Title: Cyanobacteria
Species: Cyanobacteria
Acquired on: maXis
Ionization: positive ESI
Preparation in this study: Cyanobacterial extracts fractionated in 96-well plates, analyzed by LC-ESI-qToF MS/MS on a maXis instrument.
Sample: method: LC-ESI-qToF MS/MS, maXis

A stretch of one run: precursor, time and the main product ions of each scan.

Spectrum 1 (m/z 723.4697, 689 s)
MZ                    relative abundance
-------------------------------------------
227.061               35
431.116               41
469.505               100
470.512               62
473.539               41
495.532               60
496.527               40
586.771               29
609.204               28
633.577               35
657.681               38
659.824               29
680.911               27
685.776               30
720.163               49
721.165               42
721.872               66
721.938               30

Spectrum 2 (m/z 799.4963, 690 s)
MZ                    relative abundance
-------------------------------------------
186.136               28
204.158               27
227.060               87
243.195               28
247.238               31
253.264               29
273.332               33
431.122               32
471.391               29
495.534               51
521.670               27
545.564               100
547.574               32
729.811               39
733.866               34
734.873               43
796.939               33
797.948               84

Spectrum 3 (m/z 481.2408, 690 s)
MZ                    relative abundance
-------------------------------------------
99.035                22
150.032               17
171.077               23
227.066               23
233.150               20
281.138               18
288.244               19
314.332               23
362.934               22
438.458               24
439.497               18
441.512               100
442.509               42
463.746               18
478.464               25
478.522               16
478.741               17
479.463               33

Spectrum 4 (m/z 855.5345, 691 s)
MZ                    relative abundance
-------------------------------------------
159.000               11
227.006               17
397.454               11
441.398               22
516.049               11
551.485               18
552.492               16
585.588               15
613.461               11
631.472               36
723.675               56
743.625               24
744.627               24
745.640               14
852.786               14
852.836               12
853.747               17
853.852               100

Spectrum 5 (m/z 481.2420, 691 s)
MZ                    relative abundance
-------------------------------------------
121.053               28
149.168               29
150.164               32
173.116               37
177.003               27
199.107               27
227.260               27
266.163               27
274.937               36
284.779               29
351.241               26
371.258               27
373.371               26
389.431               31
441.406               100
442.405               94
478.476               26
479.362               33

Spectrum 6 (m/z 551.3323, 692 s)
MZ                    relative abundance
-------------------------------------------
122.124               11
127.074               16
214.165               13
269.313               13
314.263               10
425.312               13
439.461               11
465.341               11
481.374               19
508.671               100
508.753               11
509.671               34
534.767               12
543.993               14
548.442               11
549.470               19
549.485               18
549.651               13

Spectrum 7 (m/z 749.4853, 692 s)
MZ                    relative abundance
-------------------------------------------
158.965               1
311.258               1
495.289               9
496.293               1
693.347               4
694.348               2
695.347               2
705.482               1
709.378               100
710.382               43
711.378               46
712.379               19
713.381               3
746.533               1
746.572               2
746.844               2
747.531               5
747.840               2

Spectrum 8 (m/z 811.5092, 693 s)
MZ                    relative abundance
-------------------------------------------
265.963               14
303.135               14
445.286               19
507.326               100
508.335               21
509.336               18
587.297               63
589.292               18
699.413               69
700.428               34
724.491               19
725.704               18
748.559               18
749.517               50
777.503               25
808.598               16
809.509               26
809.646               19

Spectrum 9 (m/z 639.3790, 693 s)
MZ                    relative abundance
-------------------------------------------
93.038                56
164.922               54
186.108               63
189.164               62
219.177               53
283.266               67
311.290               84
341.210               58
345.166               56
401.955               56
404.257               58
497.241               57
584.121               54
608.359               68
636.406               72
636.467               72
637.386               100
637.517               87

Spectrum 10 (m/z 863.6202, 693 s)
MZ                    relative abundance
-------------------------------------------
266.248               23
311.181               26
340.273               22
455.212               35
500.517               23
523.332               38
543.369               24
550.326               22
581.399               56
589.458               23
685.522               24
723.495               85
724.504               100
859.531               52
859.617               30
860.539               48
861.498               29
861.625               28

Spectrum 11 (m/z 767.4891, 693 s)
MZ                    relative abundance
-------------------------------------------
158.964               63
169.055               32
205.084               34
218.203               35
226.951               39
430.912               76
463.300               42
464.303               56
498.897               37
543.266               100
543.397               34
566.866               39
656.384               55
700.584               33
721.485               50
763.521               34
763.679               34
765.542               63

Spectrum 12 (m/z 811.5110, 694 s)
MZ                    relative abundance
-------------------------------------------
323.085               10
368.883               9
495.291               19
507.329               41
508.326               15
555.339               10
569.278               19
587.293               33
588.299               17
589.293               9
699.415               57
700.421               37
701.423               11
735.906               9
749.514               100
809.227               9
809.477               12
809.569               9

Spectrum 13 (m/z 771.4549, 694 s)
MZ                    relative abundance
-------------------------------------------
129.826               40
158.964               27
177.111               29
182.090               30
209.074               28
230.121               28
267.162               30
319.237               28
389.910               29
498.379               30
498.898               36
543.269               60
655.611               29
673.447               28
699.953               28
767.517               100
768.529               65
769.547               38

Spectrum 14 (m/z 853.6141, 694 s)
MZ                    relative abundance
-------------------------------------------
264.210               31
291.194               36
551.349               39
585.447               81
586.450               66
587.445               48
597.402               60
598.407               34
627.249               53
723.505               53
743.446               47
744.445               43
749.520               100
750.523               53
849.788               42
850.625               62
851.569               57
851.626               69

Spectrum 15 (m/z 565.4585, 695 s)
MZ                    relative abundance
-------------------------------------------
123.116               11
165.143               10
226.950               22
262.252               12
294.933               13
311.259               100
312.262               27
313.265               13
530.335               10
532.881               10
546.487               23
547.472               68
548.474               30
562.391               12
562.479               39
562.886               10
563.373               12
563.492               31

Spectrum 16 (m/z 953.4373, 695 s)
MZ                    relative abundance
-------------------------------------------
158.963               21
226.953               31
299.073               14
441.297               15
473.303               11
495.288               23
522.584               13
535.285               17
749.518               100
750.516               71
751.519               29
771.496               22
817.502               18
907.472               77
908.477               30
909.483               20
933.680               12
951.624               15

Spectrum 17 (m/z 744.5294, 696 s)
MZ                    relative abundance
-------------------------------------------
183.064               3
185.042               3
219.212               4
237.220               5
243.082               6
311.259               51
312.259               10
313.265               3
473.311               8
495.294               100
496.297               4
547.472               10
548.469               4
565.479               4
709.379               5
741.554               3
742.437               3
742.588               3

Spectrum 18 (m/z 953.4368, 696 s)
MZ                    relative abundance
-------------------------------------------
141.131               7
158.966               15
226.953               23
281.256               6
307.225               6
495.296               12
496.294               9
536.299               6
749.518               100
750.521               50
751.526               19
753.521               6
772.515               7
817.505               12
818.522               7
907.472               20
908.470               10
950.700               6

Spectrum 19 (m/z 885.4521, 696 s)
MZ                    relative abundance
-------------------------------------------
196.119               3
237.225               3
311.007               3
455.313               4
495.294               15
496.301               6
528.423               3
559.263               4
607.290               3
749.518               100
750.522               44
751.526               17
752.519               5
753.524               4
756.556               3
881.680               3
883.551               5
883.636               4

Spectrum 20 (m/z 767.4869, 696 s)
MZ                    relative abundance
-------------------------------------------
226.948               42
249.176               42
402.356               33
430.910               31
448.215               32
530.254               30
543.271               48
544.421               33
562.572               28
655.394               74
656.400               58
746.521               29
763.540               74
764.398               35
764.543               58
764.645               31
765.488               100
765.545               72

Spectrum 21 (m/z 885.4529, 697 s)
MZ                    relative abundance
-------------------------------------------
495.381               8
496.382               3
559.359               2
633.431               3
748.932               2
749.653               100
750.016               2
750.653               50
751.659               11
752.664               4
753.687               2
815.661               3
881.875               3
882.774               3
883.740               2
883.761               4
883.840               5
883.938               2

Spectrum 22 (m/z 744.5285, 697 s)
MZ                    relative abundance
-------------------------------------------
135.140               5
203.092               5
237.267               12
238.265               5
311.314               82
312.316               12
313.335               5
473.397               13
495.383               100
547.573               15
548.573               9
549.576               7
565.581               6
709.514               7
740.706               6
741.649               5
741.704               6
742.723               8

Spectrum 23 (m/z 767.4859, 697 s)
MZ                    relative abundance
-------------------------------------------
108.101               21
287.148               17
463.389               86
464.383               19
465.402               23
543.367               89
544.369               26
545.373               20
588.644               24
655.515               100
656.516               60
657.513               30
691.241               18
763.691               31
764.689               33
765.632               27
765.678               48
765.737               26

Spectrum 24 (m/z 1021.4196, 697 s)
MZ                    relative abundance
-------------------------------------------
217.128               10
226.988               14
361.250               11
377.285               12
473.394               11
495.381               14
496.382               12
535.372               10
684.581               10
749.651               100
750.656               33
751.663               20
752.653               10
771.630               11
975.637               24
976.632               17
977.628               11
1005.821              12

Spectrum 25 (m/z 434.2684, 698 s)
MZ                    relative abundance
-------------------------------------------
138.073               73
177.149               66
179.170               69
226.993               100
234.193               57
245.149               63
252.173               52
321.911               57
328.263               67
421.172               64
430.086               52
431.338               54
431.425               51
432.314               67

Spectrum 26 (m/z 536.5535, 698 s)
MZ                    relative abundance
-------------------------------------------
142.963               45
161.164               27
183.143               32
189.133               29
260.152               28
260.282               46
260.310               29
264.317               60
266.010               40
278.304               38
284.346               49
312.335               28
447.306               29
516.572               100
517.577               76
533.446               28
534.643               28
534.701               34

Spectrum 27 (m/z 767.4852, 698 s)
MZ                    relative abundance
-------------------------------------------
227.032               23
259.186               8
313.201               8
401.414               11
445.453               8
463.472               61
464.476               31
499.079               12
543.465               100
544.469               43
655.634               88
656.636               46
657.635               13
764.679               10
764.822               23
764.861               14
765.771               10
765.841               15

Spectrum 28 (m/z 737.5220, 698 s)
MZ                    relative abundance
-------------------------------------------
147.170               10
333.336               12
351.348               10
438.460               11
535.663               29
575.740               11
593.685               25
618.620               10
647.711               18
691.761               100
692.763               61
693.769               39
694.767               13
695.779               13
733.793               11
734.183               11
734.799               13
735.726               27

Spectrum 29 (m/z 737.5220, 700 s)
MZ                    relative abundance
-------------------------------------------
226.996               25
229.003               12
231.134               12
295.246               13
430.983               13
431.010               15
436.247               11
535.362               18
549.587               13
593.578               15
669.549               13
691.638               100
692.463               14
692.640               46
693.644               22
733.664               18
733.721               14
737.531               13

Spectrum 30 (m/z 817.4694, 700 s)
MZ                    relative abundance
-------------------------------------------
129.080               8
226.992               14
227.262               10
294.996               8
299.130               10
311.324               12
495.387               35
497.384               9
547.482               8
613.037               8
727.005               8
748.697               8
749.652               100
750.658               71
751.656               18
814.708               10
815.664               70
815.829               11

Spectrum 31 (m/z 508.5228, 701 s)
MZ                    relative abundance
-------------------------------------------
250.254               37
256.265               100
257.263               32
264.270               22
282.312               22
284.293               59
285.301               27
371.161               17
437.242               22
438.244               32
439.154               17
441.297               56
443.295               17
462.471               18
492.477               82
493.486               30
505.558               16
506.552               21

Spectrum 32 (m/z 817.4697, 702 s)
MZ                    relative abundance
-------------------------------------------
165.095               9
277.219               10
281.253               10
441.290               14
493.236               9
495.297               21
497.316               9
536.289               9
701.426               10
749.521               64
750.516               22
750.582               17
751.523               21
813.329               9
813.674               10
814.567               12
815.515               100
815.655               9

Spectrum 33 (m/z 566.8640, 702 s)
MZ                    relative abundance
-------------------------------------------
136.112               18
157.048               20
158.967               20
226.954               54
266.251               18
282.272               17
282.316               69
294.938               47
296.335               20
311.261               34
362.926               100
430.916               70
520.587               26
530.526               35
546.494               23
563.890               24
564.497               56
565.307               24

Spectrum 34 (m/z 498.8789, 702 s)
MZ                    relative abundance
-------------------------------------------
122.097               12
125.064               9
158.965               18
212.246               13
226.952               100
227.958               9
301.261               11
303.147               12
362.932               18
373.236               11
393.216               10
430.919               10
455.310               31
457.288               10
458.944               15
495.559               14
496.321               11
496.568               14

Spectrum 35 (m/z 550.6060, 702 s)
MZ                    relative abundance
-------------------------------------------
144.080               8
215.095               8
243.948               8
251.096               7
268.298               10
283.212               7
298.345               10
464.515               9
481.266               20
482.267               7
508.546               100
509.546               29
511.281               7
530.514               8
534.571               9
547.391               7
548.469               14
548.619               9

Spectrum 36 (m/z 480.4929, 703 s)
MZ                    relative abundance
-------------------------------------------
116.108               42
121.103               41
127.149               40
136.109               41
155.844               44
228.232               35
229.235               58
243.945               35
256.262               75
257.265               35
312.339               43
374.213               37
412.188               35
413.263               51
420.300               43
441.293               100
478.291               35
478.789               41

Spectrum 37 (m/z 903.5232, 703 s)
MZ                    relative abundance
-------------------------------------------
226.952               100
396.423               19
531.235               66
559.233               39
560.253               22
591.260               22
605.278               47
606.288               26
623.289               26
634.874               22
749.521               20
770.845               35
825.538               22
835.467               20
837.477               30
885.555               23
886.547               48
901.524               19

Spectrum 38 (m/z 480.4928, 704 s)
MZ                    relative abundance
-------------------------------------------
143.147               22
158.150               22
228.234               49
229.237               40
256.262               100
257.260               46
267.159               31
298.325               23
379.001               22
391.240               23
413.265               23
439.460               34
441.298               45
442.300               32
477.316               50
477.748               29
478.280               30
478.407               31

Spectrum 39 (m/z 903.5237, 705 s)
MZ                    relative abundance
-------------------------------------------
226.957               44
531.236               76
532.245               45
559.231               82
605.278               80
608.248               40
770.848               100
825.524               81
826.530               37
837.480               91
838.480               48
839.497               35
853.532               52
854.526               42
885.563               99
886.566               46
901.546               37
901.733               53

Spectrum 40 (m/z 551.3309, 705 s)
MZ                    relative abundance
-------------------------------------------
150.133               6
199.090               9
264.261               8
265.973               7
271.103               7
282.316               10
431.431               7
464.520               8
465.240               6
481.266               28
482.277               7
507.278               6
508.544               100
509.550               25
519.353               7
534.492               7
549.478               7
549.526               6

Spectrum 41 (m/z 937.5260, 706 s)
MZ                    relative abundance
-------------------------------------------
226.950               52
503.241               60
537.249               27
538.243               26
555.262               47
556.260               27
571.256               51
572.258               72
599.248               67
600.258               45
641.251               40
659.268               100
660.269               64
661.278               25
693.293               48
736.571               27
919.552               26
935.540               33

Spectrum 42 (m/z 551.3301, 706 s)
MZ                    relative abundance
-------------------------------------------
149.134               5
226.255               5
243.220               5
254.288               6
256.256               7
264.265               6
271.155               6
272.188               6
282.317               6
464.501               6
481.120               5
481.259               20
482.259               6
508.492               5
508.543               100
509.546               27
534.481               7
549.409               9

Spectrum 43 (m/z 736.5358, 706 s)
MZ                    relative abundance
-------------------------------------------
158.966               57
189.063               36
191.065               37
215.145               35
226.952               68
265.956               67
331.191               43
362.927               40
404.313               34
430.908               48
445.336               35
452.525               38
460.139               50
505.314               47
710.984               35
732.433               46
733.437               56
733.521               100

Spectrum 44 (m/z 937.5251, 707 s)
MZ                    relative abundance
-------------------------------------------
227.007               37
363.007               32
431.015               40
503.367               40
522.721               26
538.381               26
555.388               36
556.397               29
571.395               43
572.398               73
599.386               70
600.394               27
641.407               52
658.410               26
659.428               100
660.437               36
736.740               28
935.777               30

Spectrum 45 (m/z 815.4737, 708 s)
MZ                    relative abundance
-------------------------------------------
147.022               48
227.003               62
303.189               56
305.244               69
448.017               59
522.719               50
558.502               49
682.606               56
749.690               78
750.690               58
812.655               50
812.746               56
812.808               50
812.973               55
813.683               48
813.735               88
813.826               100
813.928               48

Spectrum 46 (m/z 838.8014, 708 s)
MZ                    relative abundance
-------------------------------------------
227.007               100
267.180               17
269.319               16
276.235               17
326.979               29
327.316               18
359.974               18
378.301               20
391.223               17
509.360               21
538.044               25
567.021               57
596.566               18
703.028               30
775.725               17
835.790               35
836.671               24
838.791               19

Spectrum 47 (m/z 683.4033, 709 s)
MZ                    relative abundance
-------------------------------------------
96.095                25
150.196               31
166.181               28
172.200               23
173.162               100
175.020               25
266.104               37
355.420               25
357.268               25
357.396               24
393.385               24
461.550               31
532.620               25
533.760               31
613.645               28
679.816               38
680.857               34
681.776               32

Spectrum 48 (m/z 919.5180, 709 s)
MZ                    relative abundance
-------------------------------------------
159.041               41
227.063               60
228.066               31
441.520               40
442.513               35
476.482               38
503.478               33
522.852               35
531.497               32
532.725               30
591.547               100
592.551               72
593.541               31
677.619               96
678.626               31
779.973               33
916.990               31
917.040               36

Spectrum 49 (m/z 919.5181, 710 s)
MZ                    relative abundance
-------------------------------------------
227.061               23
315.349               11
413.465               11
441.515               12
477.500               12
503.476               19
531.493               25
532.506               11
536.502               10
560.504               13
562.543               12
591.544               100
592.548               39
659.604               11
660.612               11
677.620               44
678.632               12
887.957               13

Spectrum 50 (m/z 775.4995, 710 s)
MZ                    relative abundance
-------------------------------------------
135.072               25
257.039               20
268.105               21
475.562               21
497.547               71
498.547               33
504.607               25
519.543               49
520.547               38
523.836               21
532.657               21
600.783               21
648.850               19
771.853               100
772.849               82
772.977               24
773.873               61
773.966               25

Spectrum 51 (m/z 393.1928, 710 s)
MZ                    relative abundance
-------------------------------------------
145.054               66
149.091               59
159.059               80
251.251               55
291.270               73
299.302               49
313.376               59
325.109               51
327.385               72
353.307               54
375.395               59
390.441               35
391.389               100
391.465               41

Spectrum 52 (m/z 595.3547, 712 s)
MZ                    relative abundance
-------------------------------------------
127.098               46
159.036               45
261.260               50
315.320               48
318.372               45
363.094               75
367.447               46
464.749               46
475.502               66
522.853               47
525.542               70
526.550               100
547.604               47
552.871               47
578.722               45
578.760               63
593.683               65
593.727               88

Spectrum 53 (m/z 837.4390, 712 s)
MZ                    relative abundance
-------------------------------------------
173.161               28
177.202               19
227.062               100
329.246               17
365.111               18
431.137               24
433.132               23
499.135               25
567.165               24
635.187               23
703.203               52
721.741               18
737.841               18
771.855               25
772.862               19
775.903               21
833.983               25
835.874               25

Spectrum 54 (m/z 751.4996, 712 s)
MZ                    relative abundance
-------------------------------------------
159.048               44
203.088               40
205.184               98
214.261               45
244.068               42
495.523               47
496.549               88
497.524               44
683.760               42
686.772               49
709.720               79
710.711               100
711.724               60
734.989               45
748.219               67
748.941               76
749.204               85
749.878               98

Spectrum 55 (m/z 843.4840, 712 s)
MZ                    relative abundance
-------------------------------------------
121.159               12
159.039               17
227.063               24
255.017               13
281.198               12
299.051               12
431.135               14
439.360               13
497.527               18
497.559               14
572.633               14
575.695               12
775.904               100
776.912               51
839.893               34
839.986               16
840.878               12
841.882               16

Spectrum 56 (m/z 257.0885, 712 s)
MZ                    relative abundance
-------------------------------------------
161.195               72
173.953               58
219.208               62
223.276               70
224.267               75
237.253               61
239.260               100
255.252               84

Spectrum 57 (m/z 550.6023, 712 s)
MZ                    relative abundance
-------------------------------------------
185.168               10
219.249               8
239.201               8
271.214               10
308.354               9
362.124               8
480.757               8
481.492               36
482.499               10
483.505               8
486.016               9
486.538               9
505.154               9
508.793               100
509.798               47
547.724               10
548.574               8
548.743               8

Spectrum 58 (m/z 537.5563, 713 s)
MZ                    relative abundance
-------------------------------------------
95.134                18
130.066               14
198.074               12
202.107               14
262.232               15
269.104               14
305.251               12
402.127               20
441.540               13
453.393               13
500.744               14
518.148               13
518.741               100
519.746               20
534.745               28
535.519               22
535.589               37
535.746               45

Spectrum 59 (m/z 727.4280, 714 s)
MZ                    relative abundance
-------------------------------------------
125.162               6
177.213               5
179.159               7
184.194               7
205.185               5
229.074               6
291.345               5
459.078               7
473.551               6
546.459               6
662.746               15
685.766               100
686.772               89
687.687               6
687.778               25
723.926               10
724.924               12
725.872               12

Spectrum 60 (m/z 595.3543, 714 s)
MZ                    relative abundance
-------------------------------------------
117.146               37
159.041               60
165.174               36
243.239               46
303.282               40
326.216               37
363.112               42
431.117               50
487.953               43
509.510               40
510.506               41
525.542               100
550.875               48
563.122               72
580.721               41
593.396               38
593.683               55
593.774               50
